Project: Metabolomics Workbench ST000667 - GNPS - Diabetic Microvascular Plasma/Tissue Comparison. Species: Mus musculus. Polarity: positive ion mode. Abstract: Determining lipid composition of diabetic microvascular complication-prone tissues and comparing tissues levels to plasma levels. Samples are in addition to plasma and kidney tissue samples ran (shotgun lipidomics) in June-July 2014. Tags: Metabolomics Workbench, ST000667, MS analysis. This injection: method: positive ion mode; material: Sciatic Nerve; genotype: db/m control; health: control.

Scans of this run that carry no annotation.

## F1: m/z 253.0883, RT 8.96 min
| m/z | intensidad |
| ---: | ---: |
| 195.037 | 1000 |
| 116.968 | 831 |
| 59.064 | 404 |
| 134.979 | 69 |
| 114.953 | 39 |
| 88.937 | 33 |
| 152.991 | 29 |

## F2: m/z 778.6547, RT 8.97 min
| m/z | intensidad |
| ---: | ---: |
| 778.651 | 1000 |
| 575.500 | 873 |
| 547.467 | 416 |
| 743.610 | 164 |
| 713.565 | 107 |
| 549.484 | 76 |
| 761.625 | 58 |
| 521.447 | 53 |
| 505.382 | 39 |
| 603.539 | 31 |

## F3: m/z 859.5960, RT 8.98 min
| m/z | intensidad |
| ---: | ---: |
| 195.035 | 1000 |
| 842.683 | 581 |
| 859.592 | 437 |
| 184.074 | 325 |
| 588.469 | 238 |
| 586.453 | 201 |
| 614.482 | 185 |
| 548.470 | 168 |
| 562.452 | 167 |
| 662.675 | 142 |

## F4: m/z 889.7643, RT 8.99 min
| m/z | intensidad |
| ---: | ---: |
| 854.727 | 1000 |
| 600.505 | 231 |
| 574.489 | 208 |
| 872.734 | 125 |
| 573.482 | 120 |
| 599.501 | 100 |
| 572.473 | 73 |
| 576.504 | 71 |
| 836.715 | 42 |
| 571.466 | 34 |

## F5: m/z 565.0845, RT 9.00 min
| m/z | intensidad |
| ---: | ---: |
| 371.054 | 1000 |
| 195.036 | 275 |
| 329.005 | 151 |
| 565.089 | 86 |
| 310.999 | 76 |
| 268.951 | 34 |
| 353.041 | 29 |
| 116.969 | 26 |
| 295.004 | 23 |
| 252.951 | 19 |

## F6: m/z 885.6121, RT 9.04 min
| m/z | intensidad |
| ---: | ---: |
| 195.036 | 1000 |
| 885.620 | 462 |
| 868.705 | 458 |
| 588.470 | 214 |
| 574.489 | 195 |
| 614.488 | 174 |
| 850.699 | 157 |
| 573.483 | 110 |
| 613.480 | 101 |
| 612.471 | 96 |

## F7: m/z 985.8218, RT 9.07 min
| m/z | intensidad |
| ---: | ---: |
| 985.808 | 1000 |
| 927.757 | 769 |
| 968.802 | 161 |
| 282.280 | 116 |
| 589.560 | 79 |
| 926.755 | 49 |
| 922.717 | 46 |
| 925.731 | 44 |
| 184.072 | 40 |
| 680.446 | 23 |

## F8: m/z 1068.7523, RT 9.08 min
| m/z | intensidad |
| ---: | ---: |
| 874.722 | 1000 |
| 1068.764 | 838 |
| 195.036 | 136 |
| 184.073 | 61 |
| 873.711 | 57 |
| 922.747 | 36 |
| 1051.738 | 36 |
| 986.808 | 35 |
| 922.712 | 35 |
| 1008.749 | 27 |

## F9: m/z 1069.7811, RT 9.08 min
| m/z | intensidad |
| ---: | ---: |
| 1069.778 | 1000 |
| 1052.756 | 490 |
| 875.732 | 245 |
| 988.797 | 243 |
| 871.733 | 164 |
| 615.498 | 156 |
| 577.518 | 135 |
| 589.476 | 102 |
| 855.740 | 42 |
| 853.735 | 36 |

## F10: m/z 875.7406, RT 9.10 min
| m/z | intensidad |
| ---: | ---: |
| 875.735 | 1000 |
| 690.642 | 324 |
| 184.073 | 52 |
| 689.632 | 33 |
| 59.063 | 25 |
| 840.710 | 23 |
| 195.037 | 14 |
| 869.717 | 14 |
| 602.508 | 12 |
| 839.676 | 10 |

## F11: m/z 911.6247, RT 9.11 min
| m/z | intensidad |
| ---: | ---: |
| 900.733 | 1000 |
| 894.720 | 568 |
| 614.485 | 366 |
| 600.507 | 241 |
| 613.479 | 222 |
| 876.707 | 218 |
| 184.073 | 138 |
| 195.037 | 126 |
| 863.654 | 120 |
| 599.500 | 115 |

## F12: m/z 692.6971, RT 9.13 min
| m/z | intensidad |
| ---: | ---: |
| 577.517 | 1000 |
| 692.696 | 602 |
| 59.063 | 139 |
| 675.608 | 87 |
| 265.249 | 79 |
| 395.356 | 45 |
| 675.509 | 39 |
| 657.351 | 38 |
| 498.554 | 25 |
| 393.235 | 22 |

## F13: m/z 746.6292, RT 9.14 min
| m/z | intensidad |
| ---: | ---: |
| 746.621 | 1000 |
| 575.501 | 629 |
| 605.548 | 296 |
| 631.551 | 160 |
| 711.620 | 129 |
| 310.307 | 116 |
| 447.390 | 115 |
| 729.621 | 108 |
| 184.071 | 76 |
| 339.291 | 73 |

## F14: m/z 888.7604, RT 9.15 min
| m/z | intensidad |
| ---: | ---: |
| 888.758 | 1000 |
| 853.725 | 895 |
| 575.500 | 594 |
| 615.495 | 292 |
| 591.495 | 214 |
| 601.515 | 183 |
| 589.478 | 164 |
| 617.509 | 161 |
| 871.727 | 137 |
| 573.484 | 120 |

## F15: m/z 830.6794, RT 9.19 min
| m/z | intensidad |
| ---: | ---: |
| 830.686 | 1000 |
| 689.639 | 241 |
| 575.497 | 206 |
| 601.515 | 132 |
| 573.484 | 70 |
| 574.486 | 54 |
| 599.500 | 46 |
| 812.703 | 29 |
| 531.396 | 27 |
| 813.653 | 27 |

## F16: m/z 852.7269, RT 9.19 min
| m/z | intensidad |
| ---: | ---: |
| 852.727 | 1000 |
| 579.456 | 269 |
| 549.485 | 171 |
| 607.489 | 107 |
| 563.501 | 107 |
| 581.474 | 98 |
| 577.514 | 98 |
| 561.484 | 91 |
| 817.724 | 78 |
| 523.468 | 75 |

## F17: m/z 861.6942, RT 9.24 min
| m/z | intensidad |
| ---: | ---: |
| 844.705 | 1000 |
| 195.036 | 916 |
| 588.469 | 899 |
| 550.489 | 856 |
| 590.483 | 626 |
| 826.694 | 444 |
| 587.465 | 436 |
| 576.507 | 413 |
| 549.487 | 398 |
| 589.480 | 327 |

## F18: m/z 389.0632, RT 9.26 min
| m/z | intensidad |
| ---: | ---: |
| 195.037 | 1000 |
| 116.968 | 282 |
| 371.057 | 187 |
| 389.065 | 64 |
| 134.979 | 43 |
| 152.990 | 26 |
| 329.007 | 20 |

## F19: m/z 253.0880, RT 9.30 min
| m/z | intensidad |
| ---: | ---: |
| 195.037 | 1000 |
| 116.969 | 744 |
| 59.063 | 392 |
| 253.091 | 121 |
| 134.979 | 64 |
| 88.938 | 36 |
| 152.990 | 34 |
| 114.953 | 28 |
| 92.932 | 12 |

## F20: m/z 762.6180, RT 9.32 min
| m/z | intensidad |
| ---: | ---: |
| 491.407 | 1000 |
| 573.485 | 776 |
| 465.391 | 665 |
| 680.617 | 527 |
| 519.439 | 301 |
| 547.469 | 190 |
| 463.376 | 166 |
| 601.516 | 124 |
| 745.631 | 116 |
| 545.451 | 109 |

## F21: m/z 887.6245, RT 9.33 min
| m/z | intensidad |
| ---: | ---: |
| 870.720 | 1000 |
| 576.503 | 739 |
| 614.480 | 669 |
| 195.035 | 551 |
| 852.711 | 457 |
| 575.502 | 415 |
| 590.482 | 373 |
| 613.479 | 348 |
| 887.630 | 295 |
| 589.478 | 219 |

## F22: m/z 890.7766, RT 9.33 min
| m/z | intensidad |
| ---: | ---: |
| 855.737 | 1000 |
| 890.770 | 639 |
| 601.516 | 508 |
| 573.484 | 412 |
| 575.501 | 339 |
| 599.500 | 256 |
| 577.514 | 249 |
| 591.492 | 235 |
| 603.530 | 195 |
| 873.744 | 151 |

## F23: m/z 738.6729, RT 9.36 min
| m/z | intensidad |
| ---: | ---: |
| 605.539 | 1000 |
| 439.369 | 687 |
| 438.365 | 682 |
| 437.358 | 474 |
| 604.536 | 350 |
| 440.380 | 270 |
| 441.383 | 223 |
| 436.350 | 213 |
| 577.507 | 209 |
| 465.383 | 192 |

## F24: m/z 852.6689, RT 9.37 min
| m/z | intensidad |
| ---: | ---: |
| 577.515 | 1000 |
| 561.484 | 696 |
| 852.669 | 649 |
| 563.500 | 536 |
| 195.036 | 465 |
| 551.500 | 385 |
| 535.471 | 376 |
| 817.726 | 217 |
| 835.730 | 199 |
| 579.486 | 180 |

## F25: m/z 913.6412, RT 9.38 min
| m/z | intensidad |
| ---: | ---: |
| 896.734 | 1000 |
| 614.484 | 641 |
| 616.500 | 624 |
| 602.518 | 607 |
| 878.726 | 494 |
| 195.036 | 472 |
| 615.495 | 365 |
| 613.481 | 356 |
| 601.519 | 335 |
| 600.504 | 251 |

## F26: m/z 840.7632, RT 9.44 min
| m/z | intensidad |
| ---: | ---: |
| 551.502 | 1000 |
| 549.486 | 932 |
| 823.733 | 189 |
| 805.720 | 118 |
| 567.490 | 71 |
| 566.482 | 32 |
| 575.490 | 27 |
| 313.272 | 25 |
| 574.488 | 24 |
| 521.448 | 20 |

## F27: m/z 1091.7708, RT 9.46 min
| m/z | intensidad |
| ---: | ---: |
| 1091.774 | 1000 |
| 897.747 | 816 |
| 195.036 | 286 |
| 1056.866 | 22 |
| 116.968 | 22 |
| 896.730 | 16 |
| 1074.902 | 13 |
| 1074.852 | 9 |
| 1073.893 | 9 |

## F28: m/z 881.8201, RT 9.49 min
| m/z | intensidad |
| ---: | ---: |
| 608.495 | 1000 |
| 607.485 | 461 |
| 578.520 | 459 |
| 864.681 | 300 |
| 552.505 | 255 |
| 577.515 | 221 |
| 582.478 | 192 |
| 590.521 | 166 |
| 59.064 | 154 |
| 564.505 | 135 |

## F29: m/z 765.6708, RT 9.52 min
| m/z | intensidad |
| ---: | ---: |
| 765.668 | 1000 |
| 494.426 | 217 |
| 493.425 | 170 |
| 548.476 | 166 |
| 520.442 | 59 |
| 522.458 | 43 |
| 547.458 | 39 |
| 492.402 | 35 |
| 577.505 | 32 |
| 491.409 | 30 |

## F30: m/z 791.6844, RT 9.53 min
| m/z | intensidad |
| ---: | ---: |
| 791.679 | 1000 |
| 606.546 | 335 |
| 59.063 | 57 |
| 604.521 | 55 |
| 774.672 | 54 |
| 338.340 | 50 |
| 339.292 | 41 |
| 576.502 | 36 |
| 492.414 | 36 |
| 491.394 | 35 |

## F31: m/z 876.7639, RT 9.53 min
| m/z | intensidad |
| ---: | ---: |
| 876.757 | 1000 |
| 577.479 | 489 |
| 603.510 | 359 |
| 859.736 | 124 |
| 589.505 | 117 |
| 591.496 | 114 |
| 691.649 | 81 |
| 575.497 | 81 |
| 617.512 | 62 |
| 579.498 | 57 |

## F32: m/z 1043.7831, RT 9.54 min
| m/z | intensidad |
| ---: | ---: |
| 1043.769 | 1000 |
| 195.036 | 353 |
| 1026.865 | 103 |
| 1018.859 | 86 |
| 592.563 | 50 |
| 574.560 | 36 |
| 849.714 | 35 |
| 953.770 | 33 |
| 196.039 | 27 |
| 116.968 | 23 |

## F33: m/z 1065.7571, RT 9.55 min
| m/z | intensidad |
| ---: | ---: |
| 1065.764 | 1000 |
| 195.036 | 505 |
| 871.723 | 235 |
| 1058.856 | 183 |
| 1047.891 | 102 |
| 116.968 | 38 |
| 1030.864 | 37 |
| 870.711 | 18 |
| 871.900 | 16 |
| 602.578 | 15 |

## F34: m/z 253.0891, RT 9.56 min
| m/z | intensidad |
| ---: | ---: |
| 195.036 | 1000 |
| 116.968 | 745 |
| 59.064 | 401 |
| 253.090 | 107 |
| 134.978 | 60 |
| 152.988 | 40 |
| 88.938 | 33 |
| 114.953 | 27 |

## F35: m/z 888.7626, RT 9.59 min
| m/z | intensidad |
| ---: | ---: |
| 888.758 | 1000 |
| 615.495 | 580 |
| 575.501 | 364 |
| 871.732 | 331 |
| 577.516 | 294 |
| 589.481 | 244 |
| 591.495 | 172 |
| 853.721 | 162 |
| 601.517 | 80 |
| 617.512 | 73 |

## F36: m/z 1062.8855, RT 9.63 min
| m/z | intensidad |
| ---: | ---: |
| 1044.872 | 1000 |
| 1062.876 | 563 |
| 600.566 | 72 |
| 602.585 | 71 |
| 618.578 | 64 |
| 620.593 | 46 |
| 868.728 | 26 |
| 646.603 | 19 |
| 264.271 | 16 |
| 262.255 | 15 |

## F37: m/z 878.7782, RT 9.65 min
| m/z | intensidad |
| ---: | ---: |
| 878.770 | 1000 |
| 605.511 | 557 |
| 796.648 | 320 |
| 579.496 | 302 |
| 577.515 | 266 |
| 861.747 | 84 |
| 591.498 | 65 |
| 563.500 | 58 |
| 619.525 | 55 |
| 549.486 | 48 |

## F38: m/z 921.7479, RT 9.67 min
| m/z | intensidad |
| ---: | ---: |
| 921.744 | 1000 |
| 604.535 | 222 |
| 603.532 | 123 |
| 886.785 | 91 |
| 904.797 | 39 |
| 606.554 | 17 |
| 602.519 | 15 |
| 601.513 | 11 |
| 617.507 | 10 |
| 605.551 | 9 |

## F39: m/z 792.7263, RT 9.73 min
| m/z | intensidad |
| ---: | ---: |
| 577.508 | 1000 |
| 519.433 | 660 |
| 576.503 | 650 |
| 495.434 | 542 |
| 494.427 | 528 |
| 521.446 | 517 |
| 518.428 | 509 |
| 493.417 | 491 |
| 547.461 | 490 |
| 575.497 | 452 |

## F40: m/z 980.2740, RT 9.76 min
| m/z | intensidad |
| ---: | ---: |
| 980.274 | 1000 |
| 429.088 | 115 |
| 503.109 | 97 |
| 355.070 | 83 |
| 897.684 | 63 |
| 281.050 | 52 |
| 341.023 | 31 |
| 221.086 | 26 |
| 415.034 | 25 |
| 821.663 | 21 |

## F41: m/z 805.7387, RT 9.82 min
| m/z | intensidad |
| ---: | ---: |
| 534.457 | 1000 |
| 508.441 | 923 |
| 507.438 | 572 |
| 548.472 | 522 |
| 533.454 | 505 |
| 562.486 | 439 |
| 550.487 | 436 |
| 520.441 | 433 |
| 574.489 | 408 |
| 560.472 | 366 |

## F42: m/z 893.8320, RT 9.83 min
| m/z | intensidad |
| ---: | ---: |
| 548.473 | 1000 |
| 574.488 | 945 |
| 622.488 | 714 |
| 876.712 | 704 |
| 547.470 | 656 |
| 573.484 | 582 |
| 620.529 | 574 |
| 578.520 | 311 |
| 621.484 | 303 |
| 594.513 | 295 |

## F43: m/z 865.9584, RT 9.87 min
| m/z | intensidad |
| ---: | ---: |
| 578.519 | 1000 |
| 848.733 | 761 |
| 577.509 | 722 |
| 605.533 | 585 |
| 592.501 | 555 |
| 606.543 | 399 |
| 552.505 | 378 |
| 591.495 | 240 |
| 604.534 | 224 |
| 576.505 | 205 |

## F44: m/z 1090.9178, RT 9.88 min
| m/z | intensidad |
| ---: | ---: |
| 1072.902 | 1000 |
| 1090.905 | 757 |
| 628.596 | 120 |
| 646.607 | 106 |
| 630.613 | 65 |
| 648.627 | 42 |
| 791.647 | 27 |
| 264.269 | 18 |
| 1073.906 | 16 |
| 599.499 | 15 |

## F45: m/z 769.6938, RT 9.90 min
| m/z | intensidad |
| ---: | ---: |
| 769.703 | 1000 |
| 495.431 | 177 |
| 496.437 | 156 |
| 580.525 | 97 |
| 494.428 | 95 |
| 524.464 | 94 |
| 579.522 | 87 |
| 523.463 | 82 |
| 469.417 | 77 |
| 552.501 | 74 |

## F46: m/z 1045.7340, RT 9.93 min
| m/z | intensidad |
| ---: | ---: |
| 195.037 | 1000 |
| 1045.741 | 837 |
| 116.968 | 54 |
| 851.689 | 37 |
| 1042.471 | 25 |
| 818.709 | 22 |
| 818.757 | 22 |

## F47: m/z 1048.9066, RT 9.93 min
| m/z | intensidad |
| ---: | ---: |
| 1030.894 | 1000 |
| 1048.905 | 407 |
| 604.600 | 108 |
| 264.270 | 57 |
| 630.614 | 50 |
| 586.588 | 50 |
| 612.605 | 17 |
| 622.610 | 15 |
| 632.635 | 12 |
| 427.305 | 11 |

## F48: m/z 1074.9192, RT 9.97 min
| m/z | intensidad |
| ---: | ---: |
| 1056.909 | 1000 |
| 1074.919 | 754 |
| 630.615 | 204 |
| 612.604 | 64 |
| 264.268 | 55 |
| 648.624 | 37 |
| 427.304 | 34 |
| 614.620 | 16 |
| 262.253 | 14 |
| 632.629 | 14 |

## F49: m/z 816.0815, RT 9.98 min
| m/z | intensidad |
| ---: | ---: |
| 184.073 | 1000 |
| 516.509 | 678 |
| 798.781 | 220 |
| 124.997 | 43 |

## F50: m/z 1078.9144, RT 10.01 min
| m/z | intensidad |
| ---: | ---: |
| 1060.906 | 1000 |
| 651.642 | 594 |
| 652.649 | 464 |
| 634.630 | 256 |
| 650.641 | 244 |
| 633.634 | 242 |
| 632.625 | 110 |
| 616.603 | 102 |
| 264.264 | 33 |
| 631.622 | 25 |

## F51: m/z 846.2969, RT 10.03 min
| m/z | intensidad |
| ---: | ---: |
| 574.488 | 1000 |
| 548.474 | 892 |
| 573.485 | 484 |
| 547.470 | 480 |
| 600.503 | 437 |
| 828.711 | 377 |
| 572.473 | 343 |
| 550.488 | 295 |
| 549.483 | 228 |
| 576.503 | 162 |

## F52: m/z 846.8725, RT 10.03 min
| m/z | intensidad |
| ---: | ---: |
| 575.493 | 1000 |
| 549.479 | 874 |
| 574.489 | 829 |
| 548.474 | 805 |
| 829.717 | 639 |
| 573.481 | 632 |
| 601.509 | 464 |
| 547.468 | 409 |
| 600.505 | 333 |
| 572.474 | 318 |

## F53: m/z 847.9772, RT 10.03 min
| m/z | intensidad |
| ---: | ---: |
| 575.492 | 1000 |
| 549.477 | 964 |
| 550.483 | 937 |
| 574.486 | 911 |
| 576.497 | 905 |
| 830.720 | 846 |
| 548.473 | 645 |
| 573.478 | 525 |
| 602.513 | 431 |
| 601.505 | 402 |

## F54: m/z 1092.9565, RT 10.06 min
| m/z | intensidad |
| ---: | ---: |
| 1074.920 | 1000 |
| 630.615 | 157 |
| 648.626 | 139 |
| 264.268 | 35 |
| 793.669 | 34 |
| 632.630 | 26 |
| 618.615 | 20 |
| 1075.923 | 17 |
| 666.636 | 14 |
| 792.664 | 13 |

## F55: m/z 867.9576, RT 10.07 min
| m/z | intensidad |
| ---: | ---: |
| 561.483 | 1000 |
| 535.469 | 821 |
| 573.478 | 585 |
| 547.466 | 541 |
| 559.462 | 269 |
| 533.457 | 229 |
| 587.500 | 210 |
| 549.490 | 168 |
| 850.742 | 167 |
| 550.498 | 154 |

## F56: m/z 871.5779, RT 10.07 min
| m/z | intensidad |
| ---: | ---: |
| 573.484 | 1000 |
| 574.487 | 939 |
| 600.503 | 731 |
| 854.725 | 689 |
| 599.500 | 603 |
| 576.503 | 548 |
| 575.500 | 466 |
| 598.488 | 459 |
| 597.485 | 329 |
| 572.473 | 252 |

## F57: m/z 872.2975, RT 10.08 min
| m/z | intensidad |
| ---: | ---: |
| 574.488 | 1000 |
| 600.504 | 629 |
| 573.485 | 533 |
| 854.726 | 465 |
| 576.504 | 462 |
| 598.489 | 379 |
| 575.498 | 299 |
| 599.500 | 298 |
| 572.473 | 180 |
| 597.485 | 155 |

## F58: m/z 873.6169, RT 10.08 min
| m/z | intensidad |
| ---: | ---: |
| 575.494 | 1000 |
| 576.500 | 877 |
| 856.734 | 714 |
| 574.487 | 712 |
| 601.508 | 536 |
| 600.501 | 523 |
| 577.507 | 420 |
| 599.491 | 411 |
| 602.510 | 402 |
| 573.481 | 343 |

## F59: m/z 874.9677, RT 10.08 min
| m/z | intensidad |
| ---: | ---: |
| 857.730 | 1000 |
| 576.498 | 603 |
| 577.503 | 586 |
| 575.492 | 492 |
| 601.501 | 362 |
| 574.483 | 273 |
| 602.507 | 268 |
| 600.498 | 246 |
| 603.516 | 243 |
| 578.510 | 211 |

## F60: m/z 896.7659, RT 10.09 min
| m/z | intensidad |
| ---: | ---: |
| 599.497 | 1000 |
| 879.733 | 936 |
| 896.760 | 537 |
| 597.482 | 444 |
| 601.511 | 379 |
| 861.726 | 159 |
| 263.237 | 108 |
| 337.274 | 98 |
| 601.103 | 76 |
| 261.221 | 76 |

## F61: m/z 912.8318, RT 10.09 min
| m/z | intensidad |
| ---: | ---: |
| 895.734 | 1000 |
| 59.064 | 930 |
| 601.512 | 448 |
| 599.496 | 298 |
| 613.478 | 269 |
| 615.494 | 218 |
| 879.737 | 196 |
| 597.480 | 185 |
| 601.292 | 73 |
| 337.276 | 67 |

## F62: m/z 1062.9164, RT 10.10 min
| m/z | intensidad |
| ---: | ---: |
| 1062.918 | 1000 |
| 1044.906 | 928 |
| 618.611 | 180 |
| 264.267 | 93 |
| 600.608 | 51 |
| 614.619 | 35 |
| 616.590 | 30 |
| 632.627 | 25 |
| 636.631 | 25 |
| 427.305 | 22 |

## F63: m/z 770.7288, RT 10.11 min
| m/z | intensidad |
| ---: | ---: |
| 497.446 | 1000 |
| 525.478 | 954 |
| 524.471 | 820 |
| 496.443 | 819 |
| 553.508 | 353 |
| 495.438 | 295 |
| 552.507 | 283 |
| 523.469 | 199 |
| 551.504 | 86 |
| 469.413 | 37 |

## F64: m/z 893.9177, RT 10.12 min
| m/z | intensidad |
| ---: | ---: |
| 578.521 | 1000 |
| 876.754 | 903 |
| 876.717 | 821 |
| 577.519 | 622 |
| 620.534 | 598 |
| 549.488 | 579 |
| 594.517 | 489 |
| 825.670 | 478 |
| 596.456 | 406 |
| 828.671 | 372 |

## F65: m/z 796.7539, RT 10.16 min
| m/z | intensidad |
| ---: | ---: |
| 523.463 | 1000 |
| 522.458 | 809 |
| 551.494 | 802 |
| 550.488 | 620 |
| 525.478 | 507 |
| 524.475 | 478 |
| 521.455 | 234 |
| 549.489 | 167 |
| 579.522 | 151 |
| 496.442 | 148 |

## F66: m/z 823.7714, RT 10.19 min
| m/z | intensidad |
| ---: | ---: |
| 550.484 | 1000 |
| 549.475 | 964 |
| 551.493 | 695 |
| 577.507 | 621 |
| 578.511 | 580 |
| 552.495 | 533 |
| 548.474 | 454 |
| 525.477 | 419 |
| 524.468 | 394 |
| 526.479 | 301 |

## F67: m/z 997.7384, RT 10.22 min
| m/z | intensidad |
| ---: | ---: |
| 195.036 | 1000 |
| 997.732 | 756 |
| 601.515 | 269 |
| 625.515 | 134 |
| 980.705 | 125 |
| 937.742 | 123 |
| 575.490 | 106 |
| 651.528 | 96 |
| 623.491 | 92 |
| 980.667 | 84 |

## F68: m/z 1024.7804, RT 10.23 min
| m/z | intensidad |
| ---: | ---: |
| 195.036 | 1000 |
| 196.039 | 117 |
| 116.969 | 43 |
| 134.978 | 11 |

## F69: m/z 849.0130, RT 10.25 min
| m/z | intensidad |
| ---: | ---: |
| 575.493 | 1000 |
| 577.507 | 801 |
| 574.489 | 710 |
| 576.504 | 670 |
| 551.492 | 581 |
| 550.489 | 546 |
| 549.480 | 394 |
| 831.729 | 242 |
| 548.473 | 211 |
| 573.485 | 199 |

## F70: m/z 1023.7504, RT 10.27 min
| m/z | intensidad |
| ---: | ---: |
| 195.037 | 1000 |
| 1023.750 | 791 |
| 575.497 | 235 |
| 599.499 | 227 |
| 601.514 | 218 |
| 573.480 | 197 |
| 577.513 | 97 |
| 1006.687 | 76 |
| 116.968 | 51 |
| 855.729 | 49 |

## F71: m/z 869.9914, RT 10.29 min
| m/z | intensidad |
| ---: | ---: |
| 599.497 | 1000 |
| 609.513 | 756 |
| 68.059 | 337 |

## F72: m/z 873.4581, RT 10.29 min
| m/z | intensidad |
| ---: | ---: |
| 575.500 | 1000 |
| 599.501 | 677 |
| 576.503 | 432 |
| 573.485 | 382 |
| 600.504 | 303 |
| 601.516 | 275 |
| 855.739 | 197 |
| 856.742 | 193 |
| 574.489 | 161 |
| 577.515 | 155 |

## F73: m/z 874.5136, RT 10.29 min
| m/z | intensidad |
| ---: | ---: |
| 576.504 | 1000 |
| 600.504 | 651 |
| 575.499 | 572 |
| 577.509 | 453 |
| 601.511 | 371 |
| 574.488 | 342 |
| 602.518 | 261 |
| 857.744 | 246 |
| 599.501 | 245 |
| 856.742 | 237 |

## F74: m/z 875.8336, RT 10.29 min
| m/z | intensidad |
| ---: | ---: |
| 577.507 | 1000 |
| 578.513 | 858 |
| 576.501 | 846 |
| 601.508 | 716 |
| 602.513 | 716 |
| 858.749 | 675 |
| 575.494 | 471 |
| 600.504 | 333 |
| 603.523 | 246 |
| 604.527 | 229 |

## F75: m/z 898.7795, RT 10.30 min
| m/z | intensidad |
| ---: | ---: |
| 601.513 | 1000 |
| 599.497 | 913 |
| 881.750 | 906 |
| 898.777 | 604 |
| 603.527 | 296 |
| 863.741 | 152 |
| 263.237 | 115 |
| 339.289 | 87 |
| 603.121 | 81 |
| 337.273 | 78 |

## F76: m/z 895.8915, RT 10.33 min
| m/z | intensidad |
| ---: | ---: |
| 589.519 | 1000 |
| 601.516 | 997 |
| 587.504 | 917 |
| 599.504 | 343 |
| 869.748 | 310 |
| 615.533 | 265 |
| 573.488 | 193 |
| 827.697 | 111 |
| 339.294 | 99 |
| 599.537 | 79 |

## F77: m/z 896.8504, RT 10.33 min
| m/z | intensidad |
| ---: | ---: |
| 551.501 | 1000 |
| 623.500 | 534 |
| 879.735 | 155 |
| 311.237 | 75 |
| 599.498 | 61 |
| 313.274 | 46 |
| 293.226 | 41 |
| 577.518 | 32 |
| 239.236 | 22 |
| 597.484 | 21 |

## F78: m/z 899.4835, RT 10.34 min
| m/z | intensidad |
| ---: | ---: |
| 601.514 | 1000 |
| 599.500 | 758 |
| 602.520 | 359 |
| 600.505 | 290 |
| 881.754 | 263 |
| 882.757 | 215 |
| 603.532 | 164 |
| 604.535 | 65 |
| 575.501 | 35 |
| 625.517 | 33 |

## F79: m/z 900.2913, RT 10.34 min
| m/z | intensidad |
| ---: | ---: |
| 602.520 | 1000 |
| 600.504 | 758 |
| 601.517 | 542 |
| 882.758 | 427 |
| 599.502 | 383 |
| 604.536 | 166 |
| 603.530 | 109 |
| 864.743 | 48 |
| 626.518 | 36 |
| 576.505 | 36 |

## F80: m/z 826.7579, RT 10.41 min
| m/z | intensidad |
| ---: | ---: |
| 552.500 | 1000 |
| 551.492 | 897 |
| 553.503 | 851 |
| 550.486 | 499 |
| 554.509 | 480 |
| 526.478 | 287 |
| 525.477 | 282 |
| 555.522 | 247 |
| 524.467 | 234 |
| 581.527 | 187 |

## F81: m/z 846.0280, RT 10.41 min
| m/z | intensidad |
| ---: | ---: |
| 660.599 | 1000 |
| 573.478 | 595 |
| 547.466 | 581 |
| 184.071 | 449 |
| 549.470 | 388 |
| 548.483 | 233 |
| 828.738 | 214 |
| 828.708 | 143 |
| 548.463 | 116 |

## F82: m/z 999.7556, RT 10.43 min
| m/z | intensidad |
| ---: | ---: |
| 999.753 | 1000 |
| 195.037 | 957 |
| 939.743 | 337 |
| 982.702 | 312 |
| 879.722 | 169 |
| 575.508 | 152 |
| 982.664 | 106 |
| 982.744 | 99 |
| 116.968 | 87 |
| 853.713 | 74 |

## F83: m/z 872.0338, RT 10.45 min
| m/z | intensidad |
| ---: | ---: |
| 573.489 | 1000 |
| 575.498 | 733 |
| 600.497 | 599 |
| 599.519 | 524 |
| 574.481 | 342 |
| 184.074 | 290 |
| 574.502 | 220 |
| 250.254 | 145 |
| 599.490 | 125 |

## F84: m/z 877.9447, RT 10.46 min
| m/z | intensidad |
| ---: | ---: |
| 578.515 | 1000 |
| 577.509 | 970 |
| 603.524 | 827 |
| 604.528 | 738 |
| 579.523 | 675 |
| 576.505 | 510 |
| 580.526 | 504 |
| 602.520 | 392 |
| 860.764 | 243 |
| 575.498 | 147 |

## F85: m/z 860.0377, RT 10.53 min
| m/z | intensidad |
| ---: | ---: |
| 563.499 | 1000 |
| 577.522 | 765 |
| 602.512 | 717 |
| 603.520 | 715 |
| 551.492 | 563 |
| 537.481 | 475 |
| 588.527 | 415 |
| 562.513 | 405 |
| 562.526 | 356 |
| 561.518 | 345 |

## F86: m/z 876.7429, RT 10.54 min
| m/z | intensidad |
| ---: | ---: |
| 577.511 | 1000 |
| 603.525 | 777 |
| 576.503 | 561 |
| 602.519 | 469 |
| 579.522 | 429 |
| 578.519 | 414 |
| 575.498 | 252 |
| 859.758 | 143 |
| 605.537 | 139 |
| 601.515 | 131 |

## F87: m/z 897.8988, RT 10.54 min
| m/z | intensidad |
| ---: | ---: |
| 589.511 | 1000 |
| 591.525 | 918 |
| 603.527 | 899 |
| 601.512 | 854 |
| 575.498 | 651 |
| 617.545 | 591 |
| 615.529 | 550 |
| 600.505 | 265 |
| 587.493 | 212 |
| 599.501 | 176 |

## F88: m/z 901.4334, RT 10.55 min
| m/z | intensidad |
| ---: | ---: |
| 601.514 | 1000 |
| 603.529 | 706 |
| 602.520 | 291 |
| 604.535 | 196 |
| 599.499 | 179 |
| 883.769 | 162 |
| 884.772 | 85 |
| 600.503 | 49 |
| 605.546 | 44 |
| 627.532 | 39 |

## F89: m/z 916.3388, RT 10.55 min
| m/z | intensidad |
| ---: | ---: |
| 616.533 | 1000 |
| 618.549 | 933 |
| 602.518 | 882 |
| 617.546 | 481 |
| 601.514 | 458 |
| 615.531 | 432 |
| 898.783 | 327 |
| 916.331 | 75 |
| 603.526 | 73 |
| 630.550 | 71 |

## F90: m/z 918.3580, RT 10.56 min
| m/z | intensidad |
| ---: | ---: |
| 613.888 | 1000 |
| 918.345 | 950 |
| 617.539 | 352 |
| 618.546 | 340 |
| 619.548 | 275 |
| 603.519 | 224 |
| 620.553 | 202 |
| 604.525 | 178 |
| 602.521 | 174 |
| 900.800 | 154 |

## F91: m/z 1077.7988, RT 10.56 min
| m/z | intensidad |
| ---: | ---: |
| 195.035 | 1000 |
| 1077.794 | 958 |
| 629.546 | 257 |
| 599.503 | 149 |
| 601.514 | 137 |
| 627.531 | 132 |
| 883.751 | 81 |
| 603.540 | 75 |
| 116.970 | 54 |
| 631.566 | 43 |

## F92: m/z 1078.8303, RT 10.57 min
| m/z | intensidad |
| ---: | ---: |
| 195.036 | 1000 |
| 196.039 | 116 |
| 883.760 | 70 |
| 884.762 | 63 |
| 116.969 | 49 |
| 850.784 | 41 |
| 1018.720 | 30 |
| 862.795 | 28 |
| 134.978 | 16 |
| 197.232 | 13 |

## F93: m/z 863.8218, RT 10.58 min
| m/z | intensidad |
| ---: | ---: |
| 590.520 | 1000 |
| 564.505 | 709 |
| 576.504 | 657 |
| 566.520 | 485 |
| 589.515 | 474 |
| 578.520 | 458 |
| 563.500 | 421 |
| 577.514 | 337 |
| 575.500 | 321 |
| 565.515 | 254 |

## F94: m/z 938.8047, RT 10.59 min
| m/z | intensidad |
| ---: | ---: |
| 856.734 | 1000 |
| 938.808 | 547 |
| 855.731 | 40 |
| 617.558 | 34 |
| 921.780 | 29 |
| 637.522 | 24 |
| 591.531 | 24 |
| 625.489 | 16 |
| 639.521 | 16 |
| 600.506 | 15 |

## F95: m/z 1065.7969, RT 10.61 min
| m/z | intensidad |
| ---: | ---: |
| 1065.795 | 1000 |
| 195.036 | 943 |
| 907.737 | 319 |
| 881.747 | 314 |
| 578.519 | 156 |
| 883.797 | 73 |
| 878.820 | 72 |
| 697.452 | 64 |
| 116.972 | 53 |
| 903.795 | 49 |

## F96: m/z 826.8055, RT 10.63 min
| m/z | intensidad |
| ---: | ---: |
| 553.506 | 1000 |
| 552.501 | 989 |
| 551.501 | 342 |
| 753.733 | 49 |
| 580.526 | 18 |
| 525.483 | 16 |
| 524.489 | 16 |
| 753.704 | 16 |
| 239.239 | 16 |

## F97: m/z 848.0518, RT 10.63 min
| m/z | intensidad |
| ---: | ---: |
| 575.518 | 1000 |
| 573.486 | 732 |
| 574.482 | 690 |
| 550.482 | 391 |
| 576.538 | 334 |
| 553.496 | 327 |
| 549.484 | 326 |
| 826.848 | 320 |
| 576.498 | 267 |
| 662.606 | 215 |

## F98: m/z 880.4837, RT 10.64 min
| m/z | intensidad |
| ---: | ---: |
| 579.521 | 1000 |
| 580.525 | 850 |
| 605.538 | 569 |
| 578.518 | 560 |
| 606.543 | 517 |
| 604.534 | 252 |
| 577.514 | 167 |
| 581.529 | 104 |
| 607.553 | 65 |
| 603.518 | 38 |

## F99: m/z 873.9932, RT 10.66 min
| m/z | intensidad |
| ---: | ---: |
| 576.502 | 1000 |
| 575.502 | 511 |
| 600.505 | 496 |
| 602.523 | 428 |
| 688.623 | 395 |
| 856.727 | 350 |
| 574.483 | 289 |
| 184.074 | 240 |
| 599.499 | 218 |
| 574.504 | 200 |

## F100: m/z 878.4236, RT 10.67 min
| m/z | intensidad |
| ---: | ---: |
| 578.520 | 1000 |
| 604.536 | 723 |
| 577.517 | 528 |
| 603.532 | 312 |
| 579.525 | 175 |
| 576.505 | 161 |
| 580.535 | 110 |
| 605.540 | 106 |
| 575.501 | 77 |
| 606.550 | 40 |

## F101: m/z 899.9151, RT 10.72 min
| m/z | intensidad |
| ---: | ---: |
| 602.521 | 1000 |
| 600.505 | 688 |
| 601.517 | 519 |
| 882.763 | 513 |
| 599.503 | 376 |
| 603.526 | 81 |
| 899.911 | 64 |
| 237.084 | 42 |
| 604.529 | 33 |

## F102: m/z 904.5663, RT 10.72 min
| m/z | intensidad |
| ---: | ---: |
| 604.536 | 1000 |
| 603.531 | 535 |
| 605.542 | 515 |
| 602.521 | 288 |
| 606.552 | 259 |
| 601.517 | 120 |
| 607.555 | 109 |
| 887.792 | 56 |
| 886.786 | 55 |
| 630.552 | 39 |

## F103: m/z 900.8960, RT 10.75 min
| m/z | intensidad |
| ---: | ---: |
| 601.517 | 1000 |
| 603.531 | 559 |
| 883.768 | 137 |
| 591.531 | 37 |
| 617.543 | 36 |
| 599.504 | 36 |
| 577.518 | 35 |
| 575.501 | 33 |
| 605.547 | 27 |
| 589.521 | 24 |

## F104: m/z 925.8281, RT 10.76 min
| m/z | intensidad |
| ---: | ---: |
| 617.546 | 1000 |
| 603.529 | 820 |
| 619.560 | 650 |
| 601.517 | 571 |
| 589.514 | 365 |
| 631.560 | 291 |
| 629.546 | 195 |
| 615.545 | 167 |
| 916.827 | 144 |
| 731.589 | 135 |

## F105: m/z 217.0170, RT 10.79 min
| m/z | intensidad |
| ---: | ---: |
| 217.021 | 1000 |
| 98.975 | 92 |
| 157.019 | 28 |

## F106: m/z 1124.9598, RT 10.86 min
| m/z | intensidad |
| ---: | ---: |
| 1124.970 | 1000 |
| 853.723 | 275 |
| 827.712 | 146 |
| 237.082 | 124 |
| 573.484 | 96 |
| 575.500 | 94 |
| 825.691 | 76 |
| 851.713 | 76 |
| 571.471 | 75 |
| 599.504 | 70 |

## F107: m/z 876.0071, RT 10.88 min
| m/z | intensidad |
| ---: | ---: |
| 576.506 | 1000 |
| 602.519 | 789 |
| 578.517 | 624 |
| 575.500 | 504 |
| 601.513 | 328 |
| 577.516 | 298 |
| 604.533 | 240 |
| 858.756 | 217 |
| 603.531 | 132 |
| 690.642 | 65 |

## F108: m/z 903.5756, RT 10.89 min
| m/z | intensidad |
| ---: | ---: |
| 603.528 | 1000 |
| 604.535 | 525 |
| 605.546 | 296 |
| 601.514 | 95 |
| 602.520 | 94 |
| 883.761 | 68 |
| 577.523 | 49 |
| 606.543 | 38 |
| 629.550 | 27 |
| 631.573 | 24 |

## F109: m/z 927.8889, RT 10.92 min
| m/z | intensidad |
| ---: | ---: |
| 619.562 | 1000 |
| 593.550 | 913 |
| 577.519 | 852 |
| 605.548 | 482 |
| 591.529 | 411 |
| 628.539 | 306 |
| 630.554 | 253 |
| 600.499 | 245 |
| 627.541 | 173 |
| 924.805 | 171 |

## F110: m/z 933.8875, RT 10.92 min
| m/z | intensidad |
| ---: | ---: |
| 633.570 | 1000 |
| 634.575 | 987 |
| 632.565 | 629 |
| 605.539 | 589 |
| 604.534 | 514 |
| 606.542 | 419 |
| 603.525 | 350 |
| 635.585 | 314 |
| 631.559 | 290 |
| 636.588 | 271 |

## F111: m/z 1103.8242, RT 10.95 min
| m/z | intensidad |
| ---: | ---: |
| 909.781 | 1000 |
| 1103.812 | 319 |
| 217.018 | 32 |
| 804.701 | 31 |
| 577.506 | 29 |
| 576.505 | 27 |
| 847.672 | 23 |
| 549.483 | 22 |
| 830.716 | 22 |
| 1086.947 | 21 |

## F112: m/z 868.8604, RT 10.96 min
| m/z | intensidad |
| ---: | ---: |
| 581.539 | 1000 |
| 580.536 | 947 |
| 579.533 | 320 |
| 595.556 | 49 |
| 594.553 | 40 |
| 553.508 | 18 |
| 552.506 | 17 |
| 567.522 | 16 |
| 566.517 | 15 |
| 866.040 | 14 |

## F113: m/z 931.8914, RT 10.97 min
| m/z | intensidad |
| ---: | ---: |
| 632.567 | 1000 |
| 631.565 | 601 |
| 604.536 | 595 |
| 634.583 | 568 |
| 602.521 | 472 |
| 603.533 | 352 |
| 633.581 | 292 |
| 601.517 | 273 |
| 630.552 | 264 |
| 914.822 | 211 |

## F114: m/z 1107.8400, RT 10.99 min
| m/z | intensidad |
| ---: | ---: |
| 1107.839 | 1000 |
| 195.036 | 801 |
| 949.812 | 113 |
| 871.779 | 65 |
| 913.805 | 48 |
| 923.818 | 38 |
| 923.775 | 35 |
| 116.967 | 34 |
| 825.817 | 32 |
| 913.751 | 32 |

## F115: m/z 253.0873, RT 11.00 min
| m/z | intensidad |
| ---: | ---: |
| 195.037 | 1000 |
| 116.969 | 771 |
| 59.064 | 363 |
| 253.089 | 116 |
| 134.981 | 57 |
| 114.952 | 45 |
| 88.940 | 45 |
| 152.988 | 29 |

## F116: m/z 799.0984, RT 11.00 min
| m/z | intensidad |
| ---: | ---: |
| 411.046 | 1000 |
| 217.018 | 582 |
| 605.071 | 312 |
| 799.102 | 206 |
| 725.700 | 103 |
| 587.063 | 45 |
| 393.040 | 44 |
| 525.485 | 35 |
| 525.466 | 18 |
| 409.746 | 11 |

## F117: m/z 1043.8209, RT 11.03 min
| m/z | intensidad |
| ---: | ---: |
| 1043.809 | 1000 |
| 961.817 | 564 |
| 195.036 | 463 |
| 983.751 | 95 |
| 1008.735 | 87 |
| 879.725 | 78 |
| 894.639 | 74 |
| 849.679 | 72 |
| 983.812 | 60 |
| 961.770 | 60 |

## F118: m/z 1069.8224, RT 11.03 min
| m/z | intensidad |
| ---: | ---: |
| 1069.811 | 1000 |
| 195.036 | 610 |
| 987.806 | 211 |
| 911.796 | 191 |
| 987.829 | 42 |
| 237.089 | 34 |
| 987.875 | 30 |
| 924.792 | 29 |
| 919.845 | 29 |
| 885.758 | 29 |
